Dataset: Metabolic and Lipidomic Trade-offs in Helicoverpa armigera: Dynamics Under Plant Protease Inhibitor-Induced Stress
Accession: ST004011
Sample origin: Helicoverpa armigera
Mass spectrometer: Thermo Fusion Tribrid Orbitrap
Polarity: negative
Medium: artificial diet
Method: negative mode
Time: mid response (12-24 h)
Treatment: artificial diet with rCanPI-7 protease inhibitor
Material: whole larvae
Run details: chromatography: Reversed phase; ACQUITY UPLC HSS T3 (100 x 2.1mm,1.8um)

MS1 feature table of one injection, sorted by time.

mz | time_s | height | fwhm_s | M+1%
768.483 | 352 | 1.1e4 | 46 | -
847.384 | 352 | 1.0e4 | 34 | -
719.565 | 352 | 1.0e4 | 13 | -
693.549 | 352 | 1.0e4 | 7 | -
308.746 | 352 | 9.9e3 | 14 | -
538.149 | 352 | 9.6e3 | 20 | -
398.132 | 354 | 9.2e4 | 13 | 19
325.239 | 354 | 9.0e4 | 18 | 21
468.897 | 354 | 7.5e4 | 112 | 10
322.914 | 354 | 3.9e4 | 55 | -
350.843 | 354 | 3.7e4 | 146 | -
486.818 | 354 | 3.1e4 | 78 | -
456.114 | 354 | 2.7e4 | 14 | -
455.102 | 354 | 2.6e4 | 55 | -
587.432 | 354 | 2.4e4 | 32 | 44
322.905 | 354 | 2.2e4 | 39 | -
380.167 | 354 | 2.2e4 | 46 | 33
458.880 | 354 | 2.2e4 | 50 | -
430.929 | 354 | 2.1e4 | 123 | -
483.196 | 354 | 2.1e4 | 25 | -
551.183 | 354 | 1.8e4 | 18 | -
515.897 | 354 | 1.7e4 | 108 | -
534.154 | 354 | 1.7e4 | 21 | 33
711.408 | 354 | 1.6e4 | 41 | 38
823.133 | 354 | 1.2e4 | 51 | -
264.935 | 354 | 1.2e4 | 34 | -
226.966 | 354 | 1.1e4 | 161 | -
310.747 | 354 | 1.1e4 | 16 | -
594.865 | 354 | 1.0e4 | 68 | -
269.140 | 354 | 9.5e3 | 39 | -
242.944 | 355 | 6.4e4 | 153 | -
603.115 | 355 | 5.1e4 | 14 | 30
400.909 | 355 | 4.9e4 | 83 | -
362.941 | 355 | 3.8e4 | 197 | -
557.109 | 355 | 3.8e4 | 12 | 31
418.831 | 355 | 3.4e4 | 83 | -
427.164 | 355 | 1.6e4 | 18 | -
405.268 | 355 | 1.2e4 | 11 | -
415.286 | 355 | 1.1e4 | 14 | -
681.142 | 355 | 1.1e4 | 20 | -
311.202 | 355 | 1.0e4 | 46 | -
393.187 | 355 | 1.0e4 | 9 | -
310.931 | 357 | 9.2e4 | 206 | -
485.069 | 357 | 7.6e4 | 14 | 17
613.316 | 357 | 6.9e4 | 11 | 34
473.283 | 357 | 5.7e4 | 39 | -
642.397 | 357 | 5.4e4 | 16 | 50
532.303 | 357 | 5.4e4 | 12 | 26
236.106 | 357 | 2.8e4 | 37 | -
513.064 | 357 | 2.8e4 | 12 | 25
627.425 | 357 | 2.6e4 | 36 | -
535.356 | 357 | 2.2e4 | 12 | 41
691.332 | 357 | 2.0e4 | 13 | -
438.208 | 357 | 1.5e4 | 30 | -
625.470 | 357 | 1.3e4 | 23 | -
386.940 | 357 | 1.3e4 | 66 | -
545.385 | 357 | 1.2e4 | 11 | -
221.155 | 357 | 1.0e4 | 37 | -
786.494 | 357 | 1.0e4 | 37 | -
697.446 | 357 | 9.2e3 | 20 | -
361.163 | 359 | 4.8e4 | 34 | -
354.302 | 359 | 4.6e4 | 12 | 23
521.914 | 359 | 3.5e4 | 171 | 40
600.290 | 359 | 3.2e4 | 16 | 33
668.278 | 359 | 2.9e4 | 11 | -
254.917 | 359 | 2.0e4 | 50 | -
447.146 | 359 | 1.9e4 | 21 | -
736.265 | 359 | 1.9e4 | 16 | -
381.163 | 359 | 1.8e4 | 18 | -
489.305 | 359 | 1.8e4 | 16 | -
660.398 | 359 | 1.7e4 | 20 | -
326.904 | 359 | 1.7e4 | 169 | -
640.335 | 359 | 1.6e4 | 20 | 48
526.867 | 359 | 1.4e4 | 67 | -
804.253 | 359 | 1.2e4 | 14 | -
872.241 | 359 | 1.0e4 | 11 | -
607.460 | 361 | 5.1e4 | 44 | 35
338.198 | 361 | 5.0e4 | 52 | -
405.162 | 361 | 3.9e4 | 23 | -
1006.645 | 363 | 4.1e4 | 11 | 45
790.526 | 363 | 1.0e4 | 36 | -
709.433 | 363 | 9.5e3 | 7 | -
615.391 | 364 | 4.8e4 | 16 | 31
1028.627 | 364 | 1.8e4 | 9 | 63
362.167 | 364 | 9.7e3 | 36 | -
747.425 | 366 | 2.8e4 | 12 | 52
711.448 | 366 | 2.8e4 | 12 | 49
534.318 | 366 | 1.9e4 | 18 | -
511.347 | 366 | 1.5e4 | 12 | -
774.444 | 366 | 1.3e4 | 7 | -
757.454 | 368 | 7.1e4 | 12 | 46
490.331 | 368 | 3.2e4 | 18 | 23
367.264 | 368 | 2.6e4 | 14 | 28
602.306 | 368 | 1.1e4 | 14 | -
519.312 | 368 | 1.1e4 | 14 | -
494.326 | 370 | 1.5e4 | 16 | -
448.860 | 370 | 9.4e3 | 69 | -
402.302 | 371 | 3.4e4 | 12 | 29
340.286 | 371 | 9.9e3 | 14 | -
701.512 | 373 | 2.9e4 | 27 | 53
408.161 | 373 | 2.2e4 | 48 | -
891.527 | 373 | 1.3e4 | 11 | -
719.523 | 375 | 4.8e4 | 14 | 44
919.475 | 375 | 4.0e4 | 60 | 54
577.318 | 375 | 2.4e4 | 14 | 35
492.346 | 375 | 1.3e4 | 16 | -
645.306 | 375 | 1.2e4 | 12 | -
569.385 | 375 | 1.2e4 | 18 | 51
723.555 | 375 | 1.1e4 | 32 | -
477.305 | 377 | 5.5e4 | 28 | 34
369.301 | 377 | 1.6e4 | 18 | -
637.433 | 377 | 1.2e4 | 14 | -
889.511 | 377 | 1.0e4 | 11 | 67
391.897 | 377 | 9.3e3 | 50 | -
380.317 | 378 | 5.8e4 | 16 | 26
599.396 | 378 | 2.2e4 | 14 | 38
265.951 | 378 | 1.3e4 | 107 | -
298.887 | 378 | 1.1e4 | 50 | -
306.919 | 380 | 8.6e4 | 108 | 7
565.375 | 380 | 2.5e4 | 14 | 37
296.890 | 380 | 1.5e4 | 55 | -
366.875 | 380 | 1.2e4 | 51 | -
390.881 | 380 | 1.1e4 | 176 | -
436.877 | 382 | 2.6e4 | 71 | -
367.907 | 382 | 1.7e4 | 98 | -
240.929 | 382 | 1.7e4 | 114 | -
506.862 | 382 | 1.1e4 | 76 | -
428.962 | 382 | 9.6e3 | 46 | -
374.907 | 384 | 9.4e4 | 108 | -
551.330 | 384 | 8.0e4 | 16 | 29
675.336 | 384 | 6.3e4 | 14 | 42
504.865 | 384 | 3.1e4 | 50 | -
515.353 | 384 | 2.4e4 | 11 | 34
662.830 | 384 | 1.5e4 | 44 | -
507.876 | 384 | 1.4e4 | 139 | -
808.834 | 384 | 1.1e4 | 30 | -
438.874 | 384 | 1.1e4 | 55 | -
512.879 | 386 | 4.0e4 | 103 | -
643.265 | 386 | 2.5e4 | 12 | 32
360.974 | 386 | 9.6e3 | 48 | -
376.904 | 387 | 3.4e4 | 101 | -
415.286 | 387 | 1.6e4 | 12 | -
657.889 | 387 | 1.5e4 | 66 | -
434.862 | 387 | 1.5e4 | 53 | -
730.817 | 387 | 1.1e4 | 51 | -
428.317 | 389 | 4.3e4 | 18 | 36
635.417 | 389 | 4.0e4 | 14 | 37
580.866 | 389 | 3.2e4 | 67 | -
483.279 | 389 | 2.0e4 | 14 | -
567.261 | 389 | 1.5e4 | 18 | -
776.815 | 389 | 1.4e4 | 30 | -
1010.594 | 389 | 1.4e4 | 9 | -
443.898 | 389 | 1.2e4 | 78 | -
1123.568 | 389 | 1.1e4 | 7 | 80
714.845 | 391 | 4.5e4 | 60 | -
444.891 | 391 | 4.2e4 | 107 | -
594.844 | 391 | 1.9e4 | 50 | -
587.361 | 391 | 1.8e4 | 12 | -
502.850 | 391 | 1.7e4 | 46 | -
708.828 | 391 | 1.6e4 | 42 | -
638.825 | 391 | 1.4e4 | 57 | -
459.884 | 391 | 1.2e4 | 42 | -
734.830 | 391 | 1.0e4 | 55 | -
784.829 | 391 | 9.4e3 | 53 | -
238.932 | 393 | 4.6e4 | 108 | -
718.856 | 393 | 3.9e4 | 41 | 19
572.852 | 393 | 2.9e4 | 44 | -
860.848 | 393 | 2.1e4 | 30 | -
432.865 | 393 | 2.1e4 | 67 | -
381.280 | 393 | 1.5e4 | 14 | -
564.937 | 393 | 1.2e4 | 27 | -
673.876 | 393 | 1.1e4 | 32 | -
435.894 | 393 | 9.9e3 | 60 | -
370.887 | 393 | 9.6e3 | 69 | -
792.861 | 394 | 3.7e4 | 51 | -
782.832 | 394 | 3.3e4 | 39 | -
619.422 | 394 | 2.3e4 | 18 | 36
704.816 | 394 | 1.6e4 | 55 | -
496.949 | 394 | 1.1e4 | 44 | -
644.852 | 394 | 1.1e4 | 39 | -
541.368 | 396 | 6.6e4 | 12 | 32
368.317 | 396 | 3.8e4 | 12 | 30
469.913 | 396 | 2.5e4 | 53 | -
537.901 | 396 | 2.4e4 | 62 | -
874.546 | 396 | 2.0e4 | 18 | 45
341.306 | 396 | 1.1e4 | 14 | -
677.512 | 396 | 1.1e4 | 12 | -
461.882 | 396 | 1.1e4 | 169 | -
699.357 | 396 | 1.0e4 | 16 | -
277.123 | 396 | 9.7e3 | 14 | -
604.364 | 398 | 9.5e4 | 14 | 32
669.281 | 398 | 8.5e4 | 12 | 30
858.551 | 398 | 7.5e4 | 37 | 49
568.841 | 398 | 2.6e4 | 48 | -
500.853 | 398 | 2.5e4 | 50 | -
640.840 | 398 | 2.4e4 | 42 | -
655.362 | 398 | 2.2e4 | 16 | 36
458.869 | 398 | 1.7e4 | 75 | -
362.284 | 398 | 1.2e4 | 14 | -
372.312 | 398 | 1.2e4 | 12 | -
634.891 | 398 | 1.2e4 | 34 | -
626.385 | 398 | 1.1e4 | 18 | -
527.872 | 398 | 1.1e4 | 44 | -
631.401 | 398 | 9.5e3 | 11 | -
635.292 | 398 | 9.3e3 | 9 | -
646.857 | 400 | 6.7e4 | 59 | -
401.926 | 400 | 2.5e4 | 55 | -
636.828 | 400 | 2.3e4 | 41 | -
740.847 | 400 | 2.1e4 | 39 | -
786.844 | 400 | 2.1e4 | 35 | 23
648.854 | 400 | 2.1e4 | 42 | -
570.837 | 400 | 1.7e4 | 46 | -
854.831 | 400 | 1.5e4 | 23 | -
590.903 | 400 | 1.4e4 | 94 | -
679.418 | 400 | 1.2e4 | 53 | -
725.877 | 400 | 1.1e4 | 64 | 48
706.813 | 400 | 9.9e3 | 46 | -
721.539 | 401 | 5.4e4 | 18 | 39
526.857 | 401 | 2.1e4 | 64 | -
605.888 | 401 | 2.0e4 | 42 | -
333.938 | 401 | 1.9e4 | 101 | -
850.820 | 401 | 1.7e4 | 34 | -
364.878 | 401 | 1.6e4 | 51 | -
591.454 | 401 | 1.1e4 | 27 | -
772.803 | 401 | 1.1e4 | 53 | -
926.539 | 403 | 1.0e4 | 36 | 55
596.394 | 405 | 3.6e4 | 16 | 39
703.528 | 405 | 2.9e4 | 27 | 47
1009.205 | 405 | 1.5e4 | 14 | -
737.255 | 407 | 7.1e4 | 23 | 33
805.243 | 407 | 4.5e4 | 23 | 36
941.217 | 407 | 3.2e4 | 12 | 31
873.230 | 407 | 3.2e4 | 21 | 42
550.283 | 407 | 2.8e4 | 12 | 39
523.263 | 407 | 2.7e4 | 12 | 29
659.239 | 407 | 2.1e4 | 12 | -
591.251 | 407 | 2.0e4 | 9 | -
795.214 | 407 | 1.6e4 | 11 | -
727.226 | 407 | 1.5e4 | 12 | -
637.433 | 407 | 1.2e4 | 16 | -
1077.192 | 407 | 1.1e4 | 7 | -
863.201 | 407 | 1.1e4 | 9 | -
663.251 | 407 | 1.1e4 | 9 | -
591.321 | 409 | 1.1e4 | 7 | -
465.324 | 409 | 1.1e4 | 11 | -
500.396 | 410 | 2.4e4 | 16 | 32
611.430 | 410 | 1.9e4 | 52 | -
855.527 | 410 | 1.1e4 | 9 | -
776.515 | 410 | 9.7e3 | 12 | -
1020.661 | 412 | 7.7e4 | 11 | 50
711.507 | 412 | 3.5e4 | 14 | 39
770.499 | 412 | 3.0e4 | 43 | 49
499.364 | 412 | 2.9e4 | 16 | 30
856.535 | 412 | 2.9e4 | 39 | 36
1042.643 | 412 | 2.8e4 | 11 | 61
381.162 | 412 | 2.6e4 | 16 | -
494.334 | 412 | 2.6e4 | 12 | -
551.306 | 412 | 2.4e4 | 16 | 37
695.283 | 412 | 2.3e4 | 12 | 35
707.475 | 412 | 2.3e4 | 16 | 37
384.161 | 412 | 2.1e4 | 18 | -
468.317 | 412 | 2.1e4 | 12 | -
514.375 | 412 | 2.1e4 | 16 | -
462.321 | 412 | 1.9e4 | 11 | -
699.462 | 412 | 1.7e4 | 14 | -
478.331 | 412 | 1.7e4 | 16 | -
367.247 | 412 | 1.6e4 | 18 | -
411.312 | 412 | 1.5e4 | 21 | -
683.467 | 412 | 1.3e4 | 9 | -
400.156 | 414 | 6.8e4 | 18 | 18
559.308 | 414 | 6.3e4 | 16 | -
594.396 | 414 | 5.8e4 | 12 | 44
361.163 | 414 | 5.6e4 | 30 | 19
338.198 | 414 | 5.5e4 | 55 | -
525.380 | 414 | 4.5e4 | 18 | 32
709.491 | 414 | 3.8e4 | 25 | 36
433.113 | 414 | 3.5e4 | 11 | -
374.132 | 414 | 3.4e4 | 11 | -
353.164 | 414 | 3.0e4 | 16 | -
693.496 | 414 | 2.9e4 | 12 | 43
627.296 | 414 | 2.8e4 | 23 | 35
469.312 | 414 | 2.8e4 | 11 | -
236.106 | 414 | 2.5e4 | 45 | -
431.112 | 414 | 2.3e4 | 9 | -
442.167 | 414 | 2.2e4 | 14 | -
427.115 | 414 | 2.1e4 | 11 | -
430.114 | 414 | 2.1e4 | 13 | -
432.114 | 414 | 1.6e4 | 11 | -
429.113 | 414 | 1.3e4 | 9 | -
657.423 | 414 | 1.2e4 | 9 | -
435.115 | 414 | 1.1e4 | 13 | -
697.446 | 414 | 1.1e4 | 11 | -
611.491 | 414 | 1.1e4 | 16 | -
502.377 | 414 | 1.1e4 | 12 | -
376.130 | 414 | 1.0e4 | 7 | -
429.151 | 414 | 9.5e3 | 64 | -
613.389 | 414 | 9.4e3 | 13 | -
1011.460 | 416 | 2.8e4 | 43 | -
423.146 | 416 | 2.4e4 | 13 | -
691.480 | 416 | 2.4e4 | 14 | 42
651.389 | 416 | 2.2e4 | 11 | -
681.450 | 416 | 1.1e4 | 14 | 55
388.118 | 416 | 1.1e4 | 64 | -
608.397 | 416 | 1.1e4 | 11 | -
831.258 | 416 | 1.1e4 | 20 | -
726.481 | 416 | 1.1e4 | 14 | -
235.926 | 416 | 9.2e3 | 201 | -
599.396 | 418 | 6.7e4 | 16 | 38
371.153 | 418 | 5.3e4 | 16 | 15
943.473 | 418 | 5.2e4 | 37 | -
353.270 | 418 | 4.7e4 | 18 | 25
301.239 | 418 | 2.1e4 | 20 | -
763.538 | 418 | 2.0e4 | 11 | -
371.901 | 418 | 1.7e4 | 206 | -
447.333 | 418 | 1.5e4 | 11 | -
510.154 | 418 | 1.2e4 | 11 | -
527.183 | 419 | 1.3e4 | 14 | -
663.159 | 419 | 1.2e4 | 14 | -
1006.646 | 419 | 1.0e4 | 21 | -
668.393 | 419 | 9.4e3 | 12 | -
420.251 | 421 | 1.2e4 | 130 | -
485.283 | 421 | 1.2e4 | 29 | -
837.487 | 421 | 9.8e3 | 18 | -
703.517 | 421 | 9.5e3 | 12 | -
875.533 | 423 | 5.1e4 | 14 | 63
508.341 | 423 | 3.3e4 | 16 | 31
527.338 | 423 | 1.9e4 | 32 | 47
1147.435 | 423 | 1.2e4 | 37 | -
636.407 | 425 | 4.6e4 | 9 | 49
649.481 | 425 | 2.2e4 | 14 | 34
383.317 | 425 | 1.3e4 | 16 | -
596.394 | 426 | 2.7e4 | 14 | -
895.514 | 426 | 2.6e4 | 12 | 58
533.235 | 426 | 2.0e4 | 18 | -
495.297 | 426 | 1.8e4 | 12 | -
620.412 | 426 | 1.6e4 | 11 | -
541.302 | 426 | 1.0e4 | 9 | -
860.567 | 428 | 8.4e4 | 45 | 54
859.537 | 428 | 6.0e4 | 12 | 52
400.148 | 428 | 5.7e4 | 11 | 19
905.543 | 428 | 5.2e4 | 11 | 57
873.517 | 428 | 4.5e4 | 14 | 50
265.148 | 428 | 4.2e4 | 20 | -
377.273 | 428 | 3.2e4 | 43 | 22
536.373 | 428 | 3.2e4 | 12 | -
379.180 | 428 | 2.9e4 | 14 | -
349.236 | 428 | 2.7e4 | 20 | -
509.385 | 428 | 2.3e4 | 12 | 36
339.200 | 428 | 2.3e4 | 34 | -
463.380 | 428 | 2.3e4 | 11 | -
325.184 | 428 | 2.1e4 | 34 | -
1079.447 | 428 | 1.9e4 | 41 | 57
410.177 | 428 | 1.8e4 | 11 | -
536.170 | 428 | 1.7e4 | 12 | -
1012.464 | 428 | 1.5e4 | 27 | -
499.356 | 428 | 1.4e4 | 11 | -
945.574 | 428 | 1.3e4 | 9 | -
689.174 | 428 | 1.3e4 | 30 | -
297.153 | 428 | 1.1e4 | 37 | -
608.152 | 428 | 9.8e3 | 14 | -
426.172 | 430 | 7.9e4 | 14 | 22
327.254 | 430 | 6.2e4 | 21 | 25
646.428 | 430 | 5.3e4 | 11 | 51
563.505 | 430 | 4.4e4 | 9 | 40
459.129 | 430 | 3.8e4 | 12 | 23
695.523 | 430 | 2.9e4 | 30 | 50
457.128 | 430 | 2.8e4 | 12 | -
468.183 | 430 | 2.8e4 | 12 | 29
456.129 | 430 | 2.7e4 | 12 | -
944.476 | 430 | 2.4e4 | 48 | -
505.336 | 430 | 2.4e4 | 27 | 34
407.177 | 430 | 2.1e4 | 18 | -
458.130 | 430 | 1.9e4 | 16 | -
299.919 | 430 | 1.7e4 | 34 | -
329.153 | 430 | 1.7e4 | 14 | -
455.129 | 430 | 1.5e4 | 14 | -
928.554 | 430 | 1.4e4 | 20 | 76
467.321 | 430 | 1.3e4 | 9 | -
439.323 | 430 | 1.3e4 | 12 | -
485.211 | 430 | 1.2e4 | 23 | -
621.186 | 430 | 9.5e3 | 23 | -
325.275 | 430 | 9.2e3 | 135 | -
609.475 | 432 | 4.2e4 | 18 | 43
433.369 | 432 | 2.1e4 | 9 | -
575.374 | 432 | 2.0e4 | 27 | 34
449.162 | 432 | 2.0e4 | 12 | -
627.425 | 432 | 1.6e4 | 30 | -
553.199 | 432 | 1.4e4 | 20 | -
469.345 | 432 | 1.3e4 | 12 | -
565.345 | 432 | 1.0e4 | 25 | -
479.374 | 432 | 9.8e3 | 30 | -
993.595 | 434 | 9.0e4 | 9 | 62
625.360 | 434 | 8.9e4 | 12 | 36
395.244 | 434 | 4.1e4 | 11 | 24
983.567 | 434 | 4.1e4 | 11 | 61
615.331 | 434 | 2.4e4 | 9 | 26
571.331 | 434 | 1.7e4 | 7 | -
432.361 | 434 | 1.3e4 | 11 | -
383.179 | 434 | 1.3e4 | 16 | -
809.229 | 434 | 1.0e4 | 25 | -
